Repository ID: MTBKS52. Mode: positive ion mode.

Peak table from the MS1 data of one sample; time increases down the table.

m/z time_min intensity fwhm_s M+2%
113.019 6.11 8.1e0 4 -
689.208 6.12 7.2e1 3 -
110.015 6.12 3.2e1 4 -
182.988 6.12 2.5e1 4 -
102.022 6.17 1.7e1 4 -
141.961 6.19 5.6e1 3 -
148.965 6.21 6.1e0 3 -
112.020 6.24 5.0e1 7 -
142.960 6.24 9.1e0 6 -
111.526 6.26 1.6e1 7 -
158.006 6.27 3.3e1 3 -
110.018 6.27 3.0e1 9 -
504.170 6.27 8.2e1 4 -
505.140 6.28 1.9e1 5 -
471.267 6.30 1.5e1 4 -
115.960 6.30 1.1e1 8 -
129.041 6.30 1.1e1 6 -
113.970 6.31 4.6e1 5 -
112.962 6.33 7.6e0 5 -
102.036 6.33 7.5e0 8 -
1461.690 6.34 8.3e0 5 -
149.957 6.35 2.6e1 5 -
156.960 6.35 1.7e1 3 -
102.088 6.35 5.1e0 4 -
258.897 6.36 9.1e0 3 -
113.967 6.37 4.9e1 30 -
111.522 6.38 1.5e1 6 -
128.979 6.40 1.1e1 5 -
303.884 6.41 1.5e1 4 -
184.980 6.42 2.9e1 11 -
142.967 6.42 6.9e0 4 -
110.018 6.43 3.7e1 4 -
201.008 6.43 1.3e1 6 -
158.006 6.46 3.3e1 7 -
151.961 6.46 6.3e0 4 -
182.983 6.48 2.4e1 6 -
149.962 6.48 1.5e1 5 -
102.017 6.48 1.5e1 3 -
110.022 6.49 3.4e1 10 -
208.932 6.53 4.1e0 3 -
101.048 6.54 1.1e1 3 -
115.969 6.55 8.2e0 5 -
111.519 6.55 1.6e1 6 -
147.043 6.55 4.1e0 4 -
186.961 6.56 7.7e1 6 -
112.950 6.56 7.1e0 3 -
102.025 6.59 1.9e1 3 -
113.963 6.60 5.2e1 8 -
159.969 6.60 2.4e1 4 -
119.056 6.60 9.2e0 5 -
141.966 6.62 5.7e1 6 -
109.021 6.62 4.1e0 4 -
169.974 6.63 2.1e1 7 -
128.955 6.65 3.9e1 3 -
531.306 6.65 6.1e0 4 -
113.022 6.66 1.3e1 8 -
102.035 6.66 7.8e0 4 -
156.969 6.66 3.3e1 9 -
117.927 6.66 6.1e0 5 -
701.207 6.66 3.0e0 5 -
112.018 6.68 4.8e1 10 -
143.043 6.69 9.1e0 4 -
1461.856 6.71 9.1e0 5 -
110.516 6.71 7.1e0 6 -
128.957 6.72 4.4e1 6 -
149.950 6.72 1.4e1 6 -
117.930 6.72 7.1e0 8 -
143.959 6.73 1.4e1 4 -
154.992 6.74 2.1e1 5 -
102.023 6.74 1.2e1 4 -
157.027 6.75 5.3e0 3 -
114.967 6.77 1.1e1 6 -
186.960 6.78 8.5e1 5 -
128.953 6.78 4.4e1 8 -
102.006 6.78 7.8e0 3 -
100.517 6.79 1.9e1 5 -
110.016 6.81 3.3e1 4 -
143.044 6.82 1.0e1 3 -
153.998 6.82 7.1e0 4 -
114.975 6.82 1.1e1 8 -
119.063 6.83 5.3e0 2 -
158.001 6.84 2.8e1 4 -
102.504 6.84 4.1e0 2 -
113.968 6.85 5.3e1 15 -
159.969 6.85 2.6e1 3 -
236.937 6.86 1.5e1 9 -
149.956 6.87 2.3e1 9 -
301.126 6.87 4.1e0 4 -
102.097 6.89 7.2e0 4 -
182.981 6.90 2.5e1 6 -
112.019 6.91 4.9e1 5 -
201.004 6.91 1.0e1 4 -
141.964 6.94 6.3e1 7 -
131.968 6.94 7.5e0 6 -
100.510 6.97 2.4e1 5 -
126.957 6.98 9.3e0 5 -
143.964 6.98 1.9e1 6 -
110.521 6.98 8.1e0 3 -
190.978 6.99 5.1e0 3 -
158.009 7.00 3.0e1 7 -
139.013 7.00 1.3e1 4 -
601.300 7.01 8.1e0 4 -
102.044 7.02 1.0e1 5 -
139.964 7.02 8.3e0 3 -
110.020 7.04 4.9e1 27 -
154.993 7.04 2.6e1 5 -
131.961 7.04 4.3e0 4 -
130.020 7.04 6.6e0 4 -
140.994 7.05 1.2e1 3 -
243.900 7.05 5.2e0 6 -
129.044 7.06 7.1e0 5 -
112.014 7.10 5.5e1 3 -
169.984 7.10 2.3e1 4 -
234.931 7.10 6.1e0 4 -
130.004 7.11 1.1e1 5 -
147.974 7.11 8.8e0 5 -
528.168 7.13 1.3e1 4 -
139.021 7.14 1.6e1 5 -
149.968 7.15 1.4e1 4 -
187.971 7.15 1.0e1 4 -
153.962 7.15 7.1e0 9 -
364.133 7.15 7.1e0 4 -
131.974 7.16 1.1e1 4 -
101.048 7.16 7.1e0 5 -
128.952 7.17 3.8e1 5 -
111.982 7.17 2.2e1 11 -
182.969 7.19 1.7e1 5 -
159.963 7.20 2.9e1 4 -
112.016 7.20 5.0e1 8 -
497.159 7.20 2.1e1 6 -
519.166 7.21 5.1e0 5 -
110.018 7.23 4.5e1 5 -
110.518 7.24 6.1e0 6 -
113.964 7.26 4.8e1 3 -
140.967 7.26 7.9e0 5 -
142.969 7.26 7.1e0 4 -
117.962 7.26 5.3e0 5 -
115.974 7.28 1.0e1 4 -
176.975 7.29 9.2e0 6 -
112.018 7.30 7.0e1 5 -
303.860 7.30 1.0e1 6 -
242.895 7.30 8.1e0 3 -
110.512 7.30 6.1e0 4 -
131.970 7.31 8.1e0 6 -
147.974 7.31 8.1e0 4 -
113.969 7.31 5.6e1 5 -
156.970 7.31 3.4e1 6 -
139.021 7.31 1.6e1 7 -
139.980 7.31 1.3e1 8 -
141.964 7.33 6.5e1 13 -
102.007 7.33 6.9e0 6 -
117.934 7.34 1.2e1 5 -
102.034 7.37 9.1e0 4 -
169.984 7.39 2.2e1 4 -
130.019 7.40 1.0e1 3 -
112.015 7.41 6.1e1 4 -
101.071 7.42 1.0e1 4 -
114.968 7.42 9.7e0 4 -
161.016 7.42 6.1e0 5 -
182.981 7.42 2.9e1 5 -
100.510 7.42 2.1e1 6 -
113.969 7.45 4.2e1 4 -
201.014 7.45 1.9e1 4 -
143.957 7.45 1.8e1 9 -
130.008 7.45 1.8e1 4 -
112.019 7.46 7.5e1 20 -
139.025 7.47 2.4e1 5 -
126.978 7.47 6.1e0 6 -
143.037 7.47 6.1e0 4 -
143.054 7.48 5.1e0 6 -
201.005 7.48 1.6e1 6 -
125.995 7.48 3.6e0 4 -
302.908 7.49 4.1e0 2 -
156.977 7.51 2.8e1 6 -
109.024 7.51 7.1e0 6 -
117.932 7.52 9.1e0 4 -
157.998 7.53 2.8e1 4 -
128.954 7.53 5.6e1 4 -
130.001 7.53 1.1e1 4 -
165.991 7.53 7.1e0 7 -
236.943 7.54 1.5e1 4 -
145.955 7.56 1.1e1 3 -
102.008 7.56 7.8e0 9 -
303.872 7.57 1.7e1 5 -
101.509 7.59 5.1e0 6 -
223.988 7.59 8.1e0 4 -
141.967 7.60 6.8e1 6 -
154.992 7.60 2.7e1 4 -
236.936 7.60 1.8e1 6 -
102.030 7.60 1.4e1 5 -
113.029 7.61 9.1e0 5 -
158.008 7.62 3.2e1 3 -
113.015 7.62 1.4e1 2 -
102.503 7.62 5.1e0 6 -
113.967 7.63 5.4e1 3 -
127.974 7.63 5.1e0 5 -
185.990 7.64 6.1e0 5 -
100.501 7.65 2.1e1 5 -
119.050 7.65 6.1e0 4 -
112.955 7.68 9.1e0 4 -
117.951 7.68 7.1e0 4 -
144.990 7.70 8.9e0 4 -
119.080 7.71 1.7e1 5 -
145.946 7.71 1.6e1 6 -
115.970 7.71 1.3e1 5 -
100.510 7.72 1.9e1 7 -
273.103 7.72 1.6e1 3 -
102.026 7.75 1.5e1 4 -
154.984 7.75 1.7e1 5 -
142.973 7.76 1.3e1 7 -
110.019 7.77 4.8e1 21 -
111.523 7.77 1.7e1 6 -
141.961 7.78 6.1e1 6 -
145.936 7.78 1.3e1 5 -
117.931 7.78 9.8e0 4 -
147.967 7.81 1.3e1 6 -
110.514 7.81 4.0e0 5 -
130.016 7.82 1.5e1 4 -
170.975 7.82 4.1e0 4 -
241.888 7.83 2.3e1 4 -
128.956 7.84 4.6e1 15 -
100.508 7.84 1.7e1 4 -
115.965 7.84 1.4e1 4 -
101.068 7.84 1.2e1 3 -
169.977 7.85 2.3e1 3 -
100.025 7.85 8.1e0 8 -
139.986 7.86 2.1e1 4 -
102.050 7.86 8.0e0 4 -
110.020 7.86 4.8e1 2 -
141.964 7.87 6.3e1 5 -
117.939 7.87 1.2e1 6 -
158.010 7.88 3.1e1 4 -
143.044 7.89 5.1e0 3 -
139.991 7.91 1.2e1 7 -
112.532 7.93 7.1e0 4 -
159.968 7.94 1.9e1 4 -
112.514 7.94 1.4e1 5 -
620.217 7.94 6.1e0 4 -
143.035 7.94 5.1e0 4 -
113.964 7.96 4.7e1 3 -
100.509 7.96 2.5e1 2 -
642.228 7.96 7.1e0 8 -
112.015 7.97 7.6e1 15 -
157.042 7.97 9.3e0 6 -
158.003 7.99 3.4e1 7 -
145.974 7.99 6.1e0 8 -
102.026 8.00 1.2e1 2 -
159.965 8.01 3.1e1 4 -
236.963 8.01 1.3e1 5 -
145.943 8.02 1.7e1 8 -
154.981 8.02 2.9e1 5 -
100.510 8.04 2.1e1 5 -
172.977 8.04 2.0e1 6 -
139.978 8.05 1.5e1 3 -
112.958 8.06 6.1e0 4 -
114.973 8.07 1.3e1 5 -
126.961 8.08 7.1e0 3 -
112.018 8.08 8.0e1 7 -
549.299 8.08 2.2e1 3 -
109.017 8.11 4.1e0 5 -
113.968 8.12 5.5e1 15 -
171.998 8.12 3.2e1 10 -
153.974 8.13 9.7e0 4 -
112.525 8.13 8.1e0 5 -
111.523 8.13 2.0e1 4 -
130.015 8.15 1.6e1 3 -
117.926 8.15 4.1e0 3 -
114.963 8.17 1.0e1 5 -
102.093 8.18 1.0e1 6 -
101.081 8.18 9.7e0 6 -
147.053 8.18 6.0e0 4 -
115.970 8.19 1.4e1 4 -
147.965 8.19 9.4e0 3 -
140.954 8.19 8.7e0 7 -
160.980 8.19 6.1e0 3 -
126.972 8.19 8.1e0 3 -
131.967 8.19 6.1e0 6 -
129.045 8.22 8.1e0 9 -
119.049 8.23 4.6e0 3 -
114.974 8.24 1.3e1 3 -
185.977 8.24 9.1e0 5 -
111.520 8.25 2.7e1 11 -
139.030 8.26 1.1e1 2 -
141.961 8.28 6.2e1 6 -
143.046 8.28 4.1e0 3 -
158.001 8.30 2.6e1 8 -
100.511 8.30 2.4e1 12 -
115.967 8.30 1.5e1 7 -
112.977 8.30 7.1e0 5 -
125.961 8.31 6.4e0 7 -
254.921 8.32 7.3e0 4 -
142.957 8.33 6.1e0 4 -
128.952 8.35 5.1e1 7 -
112.951 8.35 9.1e0 5 -
129.038 8.35 1.0e1 5 -
274.844 8.35 7.1e0 5 -
110.020 8.38 5.7e1 26 -
101.072 8.38 8.1e0 5 -
140.958 8.39 9.1e0 4 -
241.887 8.40 2.5e1 5 -
114.021 8.40 8.1e0 3 -
100.508 8.41 3.1e1 12 -
100.020 8.41 9.1e0 8 -
139.991 8.42 1.3e1 5 -
158.004 8.43 3.1e1 7 -
169.997 8.43 1.1e1 6 -
111.981 8.44 1.8e1 4 -
112.966 8.44 9.1e0 5 -
101.049 8.46 9.1e0 6 -
112.017 8.48 8.2e1 17 -
113.967 8.48 5.1e1 13 -
154.989 8.48 2.4e1 5 -
114.973 8.51 1.3e1 4 -
125.959 8.52 5.1e0 4 -
182.983 8.53 4.1e1 7 -
111.520 8.53 2.7e1 6 -
199.988 8.53 1.7e1 6 -
157.033 8.53 6.1e0 4 -
158.001 8.54 3.0e1 7 -
115.963 8.54 7.1e0 6 -
182.987 8.56 3.7e1 5 -
111.525 8.56 2.4e1 6 -
114.970 8.56 1.1e1 4 -
188.010 8.56 5.1e0 7 -
147.970 8.57 1.2e1 2 -
238.934 8.57 9.1e0 3 -
143.022 8.57 5.3e0 4 -
115.966 8.60 1.4e1 6 -
282.893 8.61 8.1e0 6 -
100.511 8.62 2.6e1 7 -
111.979 8.62 2.0e1 3 -
187.970 8.62 1.6e1 3 -
130.007 8.62 1.3e1 5 -
112.524 8.62 1.2e1 4 -
101.510 8.62 6.1e0 5 -
128.954 8.63 4.9e1 10 -
101.064 8.64 1.1e1 5 -
154.990 8.65 3.0e1 4 -
131.967 8.65 9.1e0 4 -
144.991 8.66 1.1e1 3 -
147.050 8.66 5.1e0 6 -
265.098 8.67 2.9e1 6 -
139.023 8.68 1.3e1 4 -
113.968 8.70 5.1e1 4 -
149.951 8.70 1.6e1 7 -
102.037 8.71 1.4e1 9 -
102.094 8.71 4.1e0 5 -
241.893 8.73 2.9e1 7 -
129.953 8.74 5.1e0 4 -
114.969 8.74 1.0e1 6 -
102.014 8.75 9.5e0 5 -
159.963 8.78 2.5e1 6 -
258.888 8.80 1.8e1 4 -
236.957 8.80 1.6e1 7 -
110.520 8.81 1.2e1 6 -
130.000 8.81 1.1e1 5 -
172.001 8.84 3.2e1 5 -
101.070 8.84 9.8e0 2 -
210.925 8.85 5.1e0 3 -
184.986 8.86 4.3e1 4 -
287.909 8.87 3.0e0 6 -
141.960 8.88 6.8e1 8 -
139.987 8.88 2.1e1 4 -
153.983 8.88 1.7e1 5 -
165.980 8.88 1.3e1 4 -
111.516 8.89 2.2e1 7 -
128.956 8.90 4.8e1 8 -
115.966 8.90 8.1e0 6 -
159.971 8.90 3.3e1 7 -
102.099 8.92 6.1e0 7 -
158.006 8.93 3.1e1 5 -
156.968 8.93 2.6e1 6 -
141.965 8.96 7.4e1 10 -
140.964 8.96 1.1e1 3 -
111.980 8.96 1.1e1 6 -
130.001 8.96 1.1e1 3 -
113.013 8.99 1.8e1 4 -
201.007 8.99 1.8e1 4 -
119.057 9.01 8.0e0 5 -
241.879 9.01 2.2e1 3 -
140.994 9.01 1.8e1 3 -
258.893 9.02 2.3e1 8 -
101.071 9.02 1.6e1 3 -
155.990 9.02 3.0e0 7 -
113.966 9.03 5.3e1 16 -
112.978 9.03 6.1e0 5 -
130.967 9.04 7.8e1 5 -
159.964 9.04 2.7e1 5 -
157.038 9.04 1.0e1 6 -
157.030 9.05 6.3e0 6 -
121.069 9.06 4.5e1 12 -
141.959 9.06 5.9e1 6 -
486.100 9.06 5.2e1 5 -
100.513 9.06 2.1e1 8 -
102.026 9.06 1.8e1 4 -
105.074 9.08 3.5e1 5 -
115.964 9.08 1.1e1 5 -
109.523 9.08 5.1e0 6 -
184.986 9.09 4.7e1 3 -
405.203 9.09 2.0e1 5 -
